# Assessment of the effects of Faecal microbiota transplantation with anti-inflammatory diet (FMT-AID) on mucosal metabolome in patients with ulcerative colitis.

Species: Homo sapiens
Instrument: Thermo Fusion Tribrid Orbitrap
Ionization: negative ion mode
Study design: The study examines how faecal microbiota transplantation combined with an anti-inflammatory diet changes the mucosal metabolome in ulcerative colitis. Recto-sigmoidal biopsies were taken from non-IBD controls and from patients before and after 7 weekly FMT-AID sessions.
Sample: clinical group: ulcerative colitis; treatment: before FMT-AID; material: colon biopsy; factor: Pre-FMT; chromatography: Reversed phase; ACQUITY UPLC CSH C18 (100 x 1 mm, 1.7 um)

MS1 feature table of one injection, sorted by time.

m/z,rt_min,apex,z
241.883,5.70,1.1e4,-
141.056,5.70,9.8e3,-
529.263,5.70,8.6e3,-
240.903,5.70,8.2e3,-
359.871,5.70,8.1e3,-
205.933,5.70,6.5e3,-
138.980,5.73,2.2e4,-
431.179,5.73,1.8e4,-
90.997,5.73,9.6e3,-
336.120,5.73,9.2e3,-
474.221,5.73,7.2e3,-
284.162,5.76,4.6e4,-
686.301,5.76,4.0e4,-
314.172,5.76,3.6e4,-
322.141,5.76,2.5e4,-
716.294,5.76,2.2e4,-
586.237,5.76,1.4e4,-
754.302,5.76,1.3e4,-
708.394,5.76,1.2e4,-
253.047,5.76,1.2e4,-
407.157,5.76,1.1e4,-
349.152,5.76,9.0e3,-
406.174,5.76,8.6e3,-
259.934,5.76,8.4e3,-
421.884,5.76,8.3e3,-
225.017,5.76,7.8e3,-
172.007,5.76,7.7e3,-
201.113,5.76,6.0e3,-
158.082,5.79,9.5e4,-
292.130,5.79,4.3e4,-
590.280,5.79,3.7e4,-
190.051,5.79,3.7e4,-
357.251,5.79,1.6e4,-
366.215,5.79,1.5e4,-
445.082,5.79,1.4e4,-
586.284,5.79,1.3e4,-
443.215,5.79,1.2e4,-
444.210,5.79,1.2e4,-
697.280,5.79,1.1e4,-
112.004,5.79,7.0e3,-
128.017,5.82,3.0e4,-
204.030,5.82,2.5e4,-
160.040,5.82,2.5e4,-
561.268,5.82,2.0e4,-
701.359,5.82,1.8e4,-
445.194,5.82,1.5e4,-
465.583,5.82,1.3e4,-
397.209,5.82,1.3e4,-
627.122,5.82,1.0e4,-
150.982,5.82,8.0e3,-
289.934,5.82,7.4e3,-
155.071,5.82,7.4e3,-
380.147,5.85,4.4e4,-
584.378,5.85,3.7e4,1
388.119,5.85,1.9e4,-
394.139,5.85,1.3e4,-
415.220,5.85,1.1e4,-
500.237,5.85,9.6e3,-
569.776,5.85,9.5e3,-
367.199,5.85,8.9e3,-
221.082,5.85,8.4e3,-
417.200,5.85,7.7e3,-
127.004,5.85,6.2e3,-
350.136,5.88,5.1e4,-
624.264,5.88,3.5e4,-
328.188,5.88,2.0e4,-
446.072,5.88,1.9e4,-
758.381,5.88,1.7e4,-
89.015,5.88,1.5e4,-
272.967,5.88,1.4e4,-
156.030,5.88,1.1e4,-
412.220,5.88,1.1e4,-
248.900,5.88,9.9e3,-
233.947,5.88,9.2e3,-
116.915,5.88,9.0e3,-
168.991,5.88,7.6e3,-
169.051,5.88,7.5e3,-
681.285,5.91,8.4e4,1
126.905,5.91,8.2e4,-
484.203,5.91,6.6e4,-
357.215,5.91,6.3e4,-
91.013,5.91,3.8e4,-
684.304,5.91,3.7e4,1
534.294,5.91,3.7e4,1
478.145,5.91,2.5e4,-
452.192,5.91,2.4e4,-
289.886,5.91,1.6e4,-
373.210,5.91,1.5e4,-
680.750,5.91,1.4e4,-
479.211,5.91,1.4e4,-
401.204,5.91,1.2e4,-
154.975,5.91,1.2e4,-
394.125,5.91,1.1e4,-
496.242,5.91,1.1e4,-
171.947,5.91,8.7e3,-
73.029,5.91,8.4e3,-
168.981,5.91,6.3e3,-
568.773,5.94,7.9e4,-
656.363,5.94,2.4e4,-
342.167,5.94,2.3e4,-
